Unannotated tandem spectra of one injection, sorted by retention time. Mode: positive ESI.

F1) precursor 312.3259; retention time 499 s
strong (>30%): 312.328
medium (5-30%): 122.109 139.151 215.150 242.898 243.100 267.143 270.279 271.282 293.285 310.324
weak (<5%): 113.126 294.285 308.904

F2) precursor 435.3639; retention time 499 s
strong (>30%): 98.984
medium (5-30%): 116.994 193.160 229.006 247.019 267.172 433.298
weak (<5%): 80.973 85.102 164.984 177.986 179.002 254.197 283.268 297.186 312.295 377.315 435.366

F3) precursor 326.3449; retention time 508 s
strong (>30%): 284.295 326.342
medium (5-30%): 111.119 201.129 212.024 255.881 257.108 266.293 285.290
weak (<5%): 285.261

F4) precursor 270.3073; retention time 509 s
strong (>30%): 87.043 95.086 97.101 123.081 161.081 197.153 253.146

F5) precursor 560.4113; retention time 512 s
strong (>30%): 557.435 558.444
medium (5-30%): 87.047 115.108 117.091 175.135 233.172 311.292 339.324
weak (<5%): 101.094 171.143 195.150 227.197 263.236 491.952 558.375

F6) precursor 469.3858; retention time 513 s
strong (>30%): 467.337 469.388
medium (5-30%): 89.060 162.134 466.493 467.423 467.472 467.536
weak (<5%): 120.083 177.110 216.171 255.231 256.200 300.184 326.279 327.210 466.221 466.563

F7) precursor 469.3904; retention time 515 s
strong (>30%): 469.383
medium (5-30%): 219.171 235.082 319.030 338.297 466.390 466.493 466.545 467.222 467.325 467.431 467.503 467.524
weak (<5%): 151.093 163.152 345.304 385.385 402.256

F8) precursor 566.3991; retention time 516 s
strong (>30%): 227.201 282.281 311.294
medium (5-30%): 130.059 147.107 199.130 228.204 233.173 255.229 280.269 281.298 283.232 283.267 299.302 310.313 312.300 563.434 564.479

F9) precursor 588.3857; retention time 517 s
strong (>30%): 227.202 585.433 588.388
medium (5-30%): 87.046 117.089 133.086 228.198 283.263 310.308 311.292 585.912 586.439
weak (<5%): 123.115 165.163 229.208 255.229 312.295 339.329

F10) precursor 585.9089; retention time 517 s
strong (>30%): 227.201
medium (5-30%): 89.058 117.091 133.083 135.117 195.206 198.792 199.172 210.813 227.034 228.206 283.262 284.259 323.213 360.303 480.695 583.399 585.902

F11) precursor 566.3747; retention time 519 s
strong (>30%): 227.200 566.373
medium (5-30%): 87.042 117.091 183.171 199.172 221.139 228.201 233.174 281.294 282.281 283.264 299.302 309.336 310.309 502.227 563.897
weak (<5%): 89.059

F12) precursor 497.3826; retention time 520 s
strong (>30%): 160.074 497.377
medium (5-30%): 85.104 98.988 125.132 177.092 191.134 213.159 321.285 369.359 434.353 442.795 463.286 476.453 482.362 494.552 495.457
weak (<5%): 161.095

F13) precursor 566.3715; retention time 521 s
strong (>30%): 227.200 566.373
medium (5-30%): 95.089 117.091 175.149 183.175 228.213 255.230 282.279 283.263 284.267 310.311 311.290 410.325 563.367 563.890 564.396
weak (<5%): 133.085

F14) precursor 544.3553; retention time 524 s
strong (>30%): 227.202 544.361
medium (5-30%): 113.132 125.131 171.135 173.134 183.175 244.172 259.258 399.006 409.034 437.055 447.258 513.878 541.078 541.486 542.367 542.536

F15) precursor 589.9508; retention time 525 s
strong (>30%): 117.092 171.137 175.133 199.169 227.202 255.235 310.314 311.297
medium (5-30%): 115.111 173.167 228.197 256.229 273.261 291.214 581.463 586.444 587.413 588.385

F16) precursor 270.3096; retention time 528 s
strong (>30%): 157.119

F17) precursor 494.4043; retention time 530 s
strong (>30%): 98.983
medium (5-30%): 116.993 117.982 133.067 148.124 170.086 189.077 189.149 227.200 267.171 268.176 295.131 312.298 315.231 435.361 457.329 491.420 492.523

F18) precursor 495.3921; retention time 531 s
strong (>30%): 98.984 435.363
medium (5-30%): 125.134 141.095 193.048 237.271 255.229 267.169 268.176 270.233 369.319 388.017 436.363 437.358 460.816 493.231 493.398 493.464

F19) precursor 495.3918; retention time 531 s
strong (>30%): 98.984
medium (5-30%): 87.045 119.085 147.115 238.146 239.150 267.157 268.178 283.261 435.355 457.344 475.418 492.473 493.444 493.547
weak (<5%): 310.249 436.359 455.313

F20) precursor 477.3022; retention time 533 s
strong (>30%): 98.984 435.358
medium (5-30%): 116.993 267.172 268.170 365.168 436.363
weak (<5%): 121.019 172.024 465.822 475.281 477.305

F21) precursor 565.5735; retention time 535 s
strong (>30%): 282.276 309.330 310.309 565.566
medium (5-30%): 87.078 117.089 131.068 175.128 233.179 244.175 281.297 283.274 284.286 311.315 327.347 496.322 562.337 563.431

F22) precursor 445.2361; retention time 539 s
strong (>30%): 83.085 165.089 443.331
medium (5-30%): 91.058 151.075 183.169 185.061 227.193 228.211 245.206 283.268 348.311 355.065 443.270

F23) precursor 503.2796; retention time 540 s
strong (>30%): 503.283
medium (5-30%): 101.103 119.053 227.198 309.257 311.266 311.298 328.154 365.306 419.196 457.278 500.341 501.333
weak (<5%): 367.357 485.467

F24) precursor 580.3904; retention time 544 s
strong (>30%): 186.124 227.201 255.232 580.391
medium (5-30%): 117.088 157.127 170.037 192.120 256.236 280.186 282.277 291.139 302.210 310.324 409.272 563.388 577.910 578.423

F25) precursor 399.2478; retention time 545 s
strong (>30%): 101.096 199.071 299.163
medium (5-30%): 83.087 143.010 200.069 300.168 353.239 382.364
weak (<5%): 194.128 243.102 255.148 296.296 321.149 397.251

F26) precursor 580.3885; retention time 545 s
strong (>30%): 310.310 580.396
medium (5-30%): 81.031 89.060 134.074 166.130 221.153 227.202 228.203 245.188 255.227 280.272 283.178 283.284 291.222 299.311 459.228 577.915

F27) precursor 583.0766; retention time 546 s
strong (>30%): 227.198 580.385 580.894
medium (5-30%): 117.094 139.075 153.092 157.105 185.115 255.231 259.165 282.292 297.268 332.234 426.811 563.546 566.561 580.825 581.386

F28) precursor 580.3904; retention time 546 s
strong (>30%): 580.390
medium (5-30%): 117.090 125.133 133.091 161.045 175.133 186.116 215.141 227.199 255.229 283.265 302.210 324.298 537.539 564.540 577.910 578.417 578.501

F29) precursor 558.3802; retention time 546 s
strong (>30%): 81.030 98.984 124.088 169.055 176.148 203.191 227.207 241.193 255.226 256.234 341.865 371.224 510.404 513.365 541.382 555.292 555.425 556.380

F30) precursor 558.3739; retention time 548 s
strong (>30%): 124.087 556.378 558.372
medium (5-30%): 117.089 177.111 188.098 189.127 203.130 219.116 227.204 256.244 335.138 492.839 495.360 503.318 515.326 541.336 555.894

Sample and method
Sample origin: Homo sapiens
MS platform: maXis
Study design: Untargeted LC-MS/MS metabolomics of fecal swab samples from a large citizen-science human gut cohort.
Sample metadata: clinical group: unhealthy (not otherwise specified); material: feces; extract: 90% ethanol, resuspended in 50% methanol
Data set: AmericanGut3K dataset
